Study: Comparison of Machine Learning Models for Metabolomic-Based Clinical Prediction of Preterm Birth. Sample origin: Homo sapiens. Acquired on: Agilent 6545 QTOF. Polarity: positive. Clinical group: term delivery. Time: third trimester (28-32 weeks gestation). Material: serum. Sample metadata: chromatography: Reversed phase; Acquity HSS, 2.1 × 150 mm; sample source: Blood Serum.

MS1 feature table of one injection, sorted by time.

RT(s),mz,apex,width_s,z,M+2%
442,231.096,8.3e2,4,-,-
442,191.105,8.1e2,9,-,-
442,311.182,3.8e3,5,1,-
442,169.054,3.5e3,3,1,-
442,271.049,2.2e3,3,1,-
442,215.058,1.6e3,3,-,-
442,355.209,1.4e3,4,1,-
442,259.128,1.3e3,3,-,-
442,419.163,1.1e3,3,-,-
442,463.190,7.9e2,3,-,-
443,355.143,5.6e3,3,1,-
443,158.962,4.3e3,75,-,-
443,125.986,3.9e3,8,-,-
443,210.080,3.7e3,3,-,-
443,216.097,3.2e3,3,1,-
443,90.507,3.1e3,62,-,-
443,243.055,2.3e3,3,1,40
443,288.921,1.8e3,2,-,-
443,101.950,1.6e3,8,-,-
443,220.934,1.6e3,3,-,-
443,226.052,1.5e3,3,-,-
443,305.027,1.3e3,2,-,-
443,221.162,1.3e3,4,-,-
443,340.178,1.2e3,3,-,-
443,214.917,1.1e3,2,-,-
443,175.071,1.1e3,2,-,-
443,299.148,1.0e3,6,-,-
443,237.041,1.0e3,2,-,-
443,269.078,9.5e2,3,-,-
443,256.085,8.9e2,3,-,-
443,299.010,7.6e2,2,-,-
443,90.976,2.8e3,3,-,-
443,84.960,2.5e3,7,-,-
443,69.994,1.9e3,9,-,-
443,91.505,1.3e3,8,-,-
443,373.014,7.2e2,2,-,-
443,233.113,2.5e3,4,1,-
443,205.143,1.2e3,3,-,-
443,87.044,9.0e2,3,-,-
444,158.153,1.5e3,3,-,-
444,296.255,9.4e2,5,-,-
444,219.098,8.8e2,8,-,-
444,271.152,7.2e2,3,-,-
444,332.182,2.9e3,4,-,-
444,402.168,2.4e3,2,1,-
444,387.204,2.1e3,2,1,-
444,273.108,1.1e3,4,-,-
444,393.225,1.0e3,8,-,-
444,347.145,8.2e2,11,-,-
444,309.128,5.9e3,6,1,-
444,150.071,4.1e3,10,-,-
444,361.197,1.9e3,14,-,-
444,315.117,1.4e3,5,-,-
444,230.247,1.0e3,5,-,-
445,263.123,3.8e3,8,-,-
445,563.244,2.0e3,4,1,-
445,605.355,1.5e3,3,1,-
445,231.124,1.0e3,2,-,-
445,278.173,8.4e2,5,-,-
445,325.092,2.3e3,6,-,-
445,357.192,1.7e3,4,2,-
445,456.283,1.2e3,4,-,-
445,145.122,1.1e3,4,-,-
445,399.185,9.7e2,4,2,-
446,243.941,1.8e3,7,-,-
446,377.191,9.6e2,11,-,-
446,373.205,7.9e2,6,2,-
446,459.291,5.6e3,5,1,-
446,304.114,4.3e3,6,-,-
446,107.967,4.3e3,4,-,-
446,230.143,4.1e3,5,2,-
446,248.117,3.1e3,5,2,-
446,388.088,3.1e3,5,1,-
446,356.193,2.4e3,4,2,-
446,365.124,2.1e3,4,1,51
446,109.101,1.9e3,9,-,-
446,366.181,1.6e3,6,-,-
446,223.049,1.4e3,4,-,-
446,606.239,8.7e2,5,-,-
446,260.930,8.5e2,3,-,-
446,456.075,8.2e2,5,-,-
446,402.225,8.0e2,5,2,-
446,305.911,7.9e2,6,-,-
446,245.620,7.3e2,4,-,-
446,247.119,6.2e3,4,2,-
446,481.274,4.6e3,4,1,-
446,371.097,4.4e3,6,-,-
446,240.129,3.9e3,5,2,-
446,183.069,3.0e3,5,-,-
446,355.194,2.7e3,4,2,-
446,405.077,1.6e3,6,-,-
446,482.739,1.5e3,4,2,-
446,334.163,1.3e3,5,-,-
446,488.225,1.2e3,4,1,-
446,307.100,1.2e3,6,-,-
446,511.232,1.1e3,4,-,-
446,376.182,9.9e2,6,2,-
446,374.165,9.9e2,6,-,-
446,589.249,9.0e2,5,-,-
446,321.083,8.3e2,6,-,-
